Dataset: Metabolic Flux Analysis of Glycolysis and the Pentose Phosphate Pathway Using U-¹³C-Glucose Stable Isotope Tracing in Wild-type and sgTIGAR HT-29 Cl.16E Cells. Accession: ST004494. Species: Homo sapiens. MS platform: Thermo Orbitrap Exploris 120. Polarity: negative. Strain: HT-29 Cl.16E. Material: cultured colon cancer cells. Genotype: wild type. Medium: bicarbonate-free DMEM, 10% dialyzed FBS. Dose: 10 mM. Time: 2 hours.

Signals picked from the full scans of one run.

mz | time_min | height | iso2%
473.068 | 5.11 | 2.9e5 | -
555.071 | 5.11 | 2.3e5 | -
637.075 | 5.11 | 1.9e5 | -
152.996 | 5.11 | 1.6e6 | -
688.124 | 5.11 | 1.3e6 | 5
78.959 | 5.11 | 1.1e6 | -
615.092 | 5.11 | 8.5e5 | -
925.162 | 5.11 | 6.3e5 | 6
112.052 | 5.11 | 5.4e5 | -
272.007 | 5.11 | 4.0e5 | -
666.142 | 5.11 | 3.6e5 | -
852.130 | 5.11 | 3.2e5 | -
74.025 | 5.11 | 3.0e5 | -
903.181 | 5.11 | 2.8e5 | -
165.040 | 5.11 | 2.8e5 | -
536.064 | 5.11 | 2.6e5 | -
467.060 | 5.11 | 2.2e5 | -
187.063 | 5.11 | 2.0e5 | -
533.089 | 5.12 | 1.1e6 | 3
202.079 | 5.12 | 7.4e5 | -
770.127 | 5.12 | 6.1e5 | -
201.071 | 5.12 | 5.0e5 | -
697.096 | 5.12 | 4.6e5 | -
203.087 | 5.12 | 4.4e5 | -
179.056 | 5.12 | 4.2e5 | -
556.165 | 5.12 | 3.2e5 | -
313.974 | 5.12 | 3.1e5 | -
429.104 | 5.12 | 2.9e5 | -
435.173 | 5.12 | 2.8e5 | -
759.244 | 5.12 | 1.7e6 | 9
779.099 | 5.12 | 3.0e5 | -
88.040 | 5.12 | 2.9e5 | -
146.966 | 5.13 | 1.5e6 | -
521.983 | 5.13 | 9.2e5 | -
568.205 | 5.13 | 5.2e5 | -
195.051 | 5.13 | 4.1e5 | -
400.037 | 5.13 | 4.0e5 | -
624.064 | 5.13 | 2.8e5 | -
688.207 | 5.13 | 2.5e5 | -
580.165 | 5.13 | 1.8e5 | -
318.034 | 5.13 | 1.8e5 | -
140.012 | 5.13 | 1.3e6 | -
607.184 | 5.13 | 7.2e5 | 10
460.058 | 5.13 | 5.5e5 | -
102.056 | 5.13 | 3.6e5 | -
134.047 | 5.13 | 2.8e5 | -
543.965 | 5.14 | 3.1e5 | -
134.895 | 5.14 | 4.2e5 | -
416.145 | 5.14 | 2.8e5 | -
502.990 | 5.14 | 2.2e5 | -
119.947 | 5.15 | 2.0e5 | -
130.087 | 5.16 | 2.8e5 | -
201.026 | 5.16 | 1.5e6 | -
271.473 | 5.16 | 3.1e5 | -
143.991 | 5.17 | 6.9e5 | -
387.026 | 5.17 | 6.5e5 | 3
469.029 | 5.17 | 4.1e5 | -
656.997 | 5.17 | 3.4e5 | -
551.032 | 5.17 | 3.2e5 | -
427.019 | 5.17 | 1.8e5 | -
116.929 | 5.18 | 8.8e5 | -
134.895 | 5.18 | 5.0e5 | -
78.959 | 5.18 | 3.6e5 | -
442.017 | 5.18 | 3.0e5 | -
142.020 | 5.18 | 3.0e5 | -
305.023 | 5.19 | 8.1e5 | -
574.994 | 5.19 | 3.3e5 | -
492.991 | 5.19 | 2.5e5 | -
345.015 | 5.19 | 2.4e5 | -
463.987 | 5.19 | 2.4e5 | -
74.025 | 5.19 | 2.3e5 | -
203.023 | 5.19 | 2.3e5 | -
633.035 | 5.19 | 2.3e5 | -
116.973 | 5.19 | 4.3e5 | -
410.987 | 5.19 | 3.6e5 | -
328.984 | 5.19 | 1.7e5 | -
112.052 | 5.20 | 5.0e5 | -
201.026 | 5.20 | 1.4e6 | -
142.020 | 5.20 | 2.8e5 | -
130.087 | 5.21 | 3.1e5 | -
116.973 | 5.22 | 4.2e5 | -
346.056 | 5.23 | 1.0e6 | 2
351.073 | 5.23 | 4.0e5 | -
306.077 | 5.24 | 1.3e6 | 14
78.959 | 5.24 | 1.3e6 | -
194.906 | 5.24 | 1.1e6 | -
110.985 | 5.24 | 3.5e5 | -
328.059 | 5.24 | 2.8e5 | 13
296.973 | 5.24 | 2.5e5 | -
119.947 | 5.24 | 2.0e5 | -
74.025 | 5.25 | 2.1e5 | -
378.976 | 5.25 | 2.0e5 | -
161.046 | 5.27 | 6.6e5 | 7
99.045 | 5.27 | 1.8e5 | -
664.118 | 5.27 | 4.0e5 | -
134.047 | 5.27 | 2.5e5 | -
116.973 | 5.28 | 3.5e5 | -
142.020 | 5.29 | 2.3e5 | -
239.040 | 5.31 | 4.7e5 | -
134.047 | 5.31 | 3.7e5 | -
726.043 | 5.31 | 2.3e5 | -
154.062 | 5.32 | 9.3e5 | -
644.039 | 5.32 | 7.0e5 | -
724.076 | 5.32 | 3.6e5 | -
321.130 | 5.32 | 3.4e5 | -
806.080 | 5.32 | 3.1e5 | 7
649.056 | 5.32 | 1.9e5 | -
684.084 | 5.32 | 1.3e6 | 5
562.036 | 5.32 | 1.2e6 | -
744.105 | 5.32 | 7.0e5 | -
689.100 | 5.32 | 4.1e5 | -
168.028 | 5.32 | 3.8e5 | -
567.053 | 5.32 | 3.6e5 | -
130.042 | 5.32 | 2.4e5 | -
749.122 | 5.32 | 2.2e5 | -
720.060 | 5.32 | 2.0e5 | 33
550.087 | 5.33 | 1.2e6 | 10
149.056 | 5.33 | 5.3e5 | -
73.567 | 5.33 | 3.7e5 | -
544.067 | 5.33 | 2.6e5 | -
231.023 | 5.33 | 1.4e6 | -
672.136 | 5.33 | 5.6e5 | -
250.031 | 5.33 | 5.3e5 | -
233.030 | 5.33 | 4.4e5 | -
170.034 | 5.33 | 4.1e5 | -
252.038 | 5.33 | 2.1e5 | -
133.014 | 5.33 | 1.5e6 | -
193.026 | 5.33 | 7.9e5 | -
115.004 | 5.33 | 6.5e5 | -
134.895 | 5.33 | 5.6e5 | -
74.025 | 5.33 | 2.6e5 | -
136.892 | 5.33 | 1.8e5 | -
129.039 | 5.34 | 1.6e6 | -
836.154 | 5.34 | 4.8e5 | 45
858.136 | 5.34 | 3.7e5 | 42
1024.160 | 5.34 | 2.0e5 | -
171.041 | 5.34 | 1.9e5 | -
831.137 | 5.34 | 1.4e6 | 40
853.119 | 5.34 | 1.0e6 | 45
88.040 | 5.34 | 8.8e5 | -
195.051 | 5.34 | 6.2e5 | -
115.022 | 5.34 | 4.1e5 | -
314.119 | 5.34 | 3.6e5 | -
375.019 | 5.34 | 3.3e5 | -
184.971 | 5.34 | 2.6e5 | -
835.150 | 5.34 | 2.4e5 | -
169.031 | 5.34 | 2.1e5 | -
809.155 | 5.35 | 6.8e5 | 41
528.080 | 5.35 | 5.6e5 | -
308.099 | 5.35 | 5.0e5 | -
421.158 | 5.35 | 4.3e5 | -
227.961 | 5.35 | 4.2e5 | -
129.019 | 5.35 | 4.2e5 | -
194.030 | 5.35 | 3.5e5 | -
550.062 | 5.35 | 3.3e5 | -
186.981 | 5.35 | 3.2e5 | -
129.032 | 5.35 | 2.4e5 | -
322.105 | 5.35 | 2.3e5 | -
355.043 | 5.35 | 2.2e5 | -
814.172 | 5.35 | 1.9e5 | -
135.040 | 5.35 | 1.9e6 | -
359.045 | 5.35 | 1.8e6 | -
170.035 | 5.35 | 1.3e6 | 25
200.986 | 5.35 | 9.4e5 | -
106.069 | 5.35 | 7.8e5 | -
341.076 | 5.35 | 7.7e5 | -
231.099 | 5.35 | 7.2e5 | -
530.087 | 5.35 | 6.5e5 | -
552.069 | 5.35 | 4.6e5 | -
532.094 | 5.35 | 4.2e5 | -
247.978 | 5.35 | 3.4e5 | -
331.055 | 5.35 | 3.2e5 | -
188.002 | 5.35 | 2.8e5 | -
283.264 | 5.35 | 2.5e5 | -
721.104 | 5.35 | 2.5e5 | -
265.148 | 5.35 | 2.4e5 | -
139.981 | 5.35 | 2.2e5 | -
343.083 | 5.35 | 2.1e5 | -
194.997 | 5.35 | 2.0e5 | -
298.130 | 5.35 | 1.8e5 | -
361.052 | 5.36 | 1.2e6 | -
245.971 | 5.36 | 1.1e6 | -
185.977 | 5.36 | 9.0e5 | -
165.960 | 5.36 | 5.8e5 | -
379.136 | 5.36 | 5.2e5 | -
363.058 | 5.36 | 4.3e5 | -
353.037 | 5.36 | 3.9e5 | -
377.025 | 5.36 | 2.9e5 | -
444.077 | 5.36 | 2.8e5 | -
333.062 | 5.36 | 2.2e5 | -
364.062 | 5.36 | 1.9e5 | -
133.052 | 5.36 | 9.7e5 | -
147.043 | 5.36 | 8.8e5 | -
442.073 | 5.36 | 7.6e5 | -
644.245 | 5.36 | 5.3e5 | -
464.055 | 5.36 | 5.3e5 | -
85.029 | 5.36 | 4.7e5 | -
228.036 | 5.36 | 3.7e5 | -
342.080 | 5.36 | 3.5e5 | -
466.061 | 5.36 | 2.7e5 | -
